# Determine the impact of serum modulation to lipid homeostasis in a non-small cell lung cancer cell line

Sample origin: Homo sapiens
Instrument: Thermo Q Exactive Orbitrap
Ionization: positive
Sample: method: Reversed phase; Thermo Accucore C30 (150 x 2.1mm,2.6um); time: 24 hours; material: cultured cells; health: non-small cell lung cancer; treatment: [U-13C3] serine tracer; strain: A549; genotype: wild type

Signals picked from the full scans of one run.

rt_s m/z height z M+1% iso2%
1229 369.352 2.9e5 1 30 -
1229 677.549 1.7e5 1 41 -
1229 477.464 1.2e5 - - -
1229 849.682 1.1e5 - - -
1229 655.566 9.2e4 - - -
1229 672.593 3.0e5 1 47 -
1229 798.682 2.0e5 1 63 81
1229 811.667 2.0e5 1 50 -
1229 664.587 1.9e5 1 49 -
1229 820.663 9.6e4 - - -
1229 669.544 8.9e4 - - -
1230 638.609 1.0e5 - - -
1230 822.670 8.6e4 - - -
1231 706.744 3.0e5 1 52 -
1231 758.606 5.1e5 1 53 -
1231 570.545 8.5e4 - - -
1232 646.577 2.5e5 1 39 -
1232 651.532 1.2e5 1 52 -
1232 361.274 1.2e5 - - -
1232 854.708 1.0e5 1 78 66
1232 780.588 9.9e4 - - -
1232 689.717 9.6e4 - - -
1233 857.683 1.9e5 - - -
1233 505.497 8.8e4 - - -
1233 852.639 8.8e4 - - -
1233 788.653 8.5e4 - - -
1234 830.664 2.4e5 - - -
1234 551.483 8.6e4 - - -
1235 856.680 3.4e5 - - -
1235 784.623 9.7e4 1 62 -
1236 367.321 3.0e5 - - -
1236 823.666 2.7e5 1 43 50
1236 784.666 4.7e5 1 47 -
1236 671.558 4.5e5 1 46 -
1236 631.566 1.9e5 - - -
1236 686.605 1.8e5 - - -
1237 664.624 3.9e5 1 57 33
1237 563.542 3.8e5 1 36 -
1237 915.265 2.7e5 2 150 -
1237 646.613 2.1e5 1 34 -
1237 808.622 1.4e5 - - -
1237 634.613 1.1e5 - - -
1237 760.618 8.9e4 - - -
1237 726.625 8.9e4 - - -
1238 760.621 1.1e5 - - -
1238 624.592 8.9e4 - - -
1238 882.695 9.9e4 - - -
1238 591.547 8.6e4 - - -
1239 1174.053 1.8e5 1 81 -
1239 1200.070 1.8e5 1 86 -
1239 1169.098 9.9e4 1 98 -
1239 1268.096 9.7e4 1 99 -
1239 1216.065 2.2e5 1 64 -
1239 1242.081 2.2e5 1 92 44
1239 597.545 2.0e5 - - -
1239 1211.109 1.4e5 1 83 -
1239 593.490 1.3e5 - - -
1239 1195.114 9.9e4 1 106 -
1240 635.501 4.1e5 1 36 -
1240 661.517 3.1e5 1 38 -
1240 537.572 2.5e5 1 38 -
1240 994.330 2.4e5 1 84 73
1240 1300.209 1.5e5 1 92 -
1240 1237.124 1.4e5 1 111 -
1240 439.378 1.1e5 - - -
1240 666.640 8.6e4 - - -
1241 1274.191 2.1e5 1 96 -
1241 838.713 1.5e5 1 56 -
1241 623.561 1.4e5 - - -
1241 1232.180 1.1e5 1 88 -
1241 661.537 9.3e4 - - -
1241 577.566 3.6e5 1 50 -
1241 636.656 3.3e5 - - -
1241 693.628 1.8e5 1 56 -
1241 840.720 1.7e5 - - -
1241 619.652 1.7e5 1 55 -
1241 668.620 1.7e5 1 47 -
1241 700.731 1.1e5 - - -
1241 271.312 1.1e5 - - -
1242 800.653 4.9e5 1 45 -
1242 676.648 2.3e5 - - -
1242 692.619 1.1e5 - - -
1243 791.637 9.0e4 - - -
1244 828.649 2.9e5 1 67 92
1245 945.809 1.3e5 1 58 -
1245 940.854 1.3e5 1 73 -
1246 355.368 1.1e5 - - -
1246 878.662 1.1e5 - - -
1248 822.827 1.1e5 - - -
1248 329.157 9.3e4 - - -
1248 880.673 8.9e4 - - -
1248 622.614 7.5e5 1 60 -
1248 794.687 3.4e5 1 58 90
1249 834.680 7.6e5 1 70 -
1249 624.620 6.4e5 1 35 -
1249 604.603 3.1e5 1 55 73
1249 952.275 2.2e5 2 166 -
1249 634.641 1.6e5 - - -
1249 944.710 1.5e5 1 60 -
1249 632.636 1.2e5 1 57 -
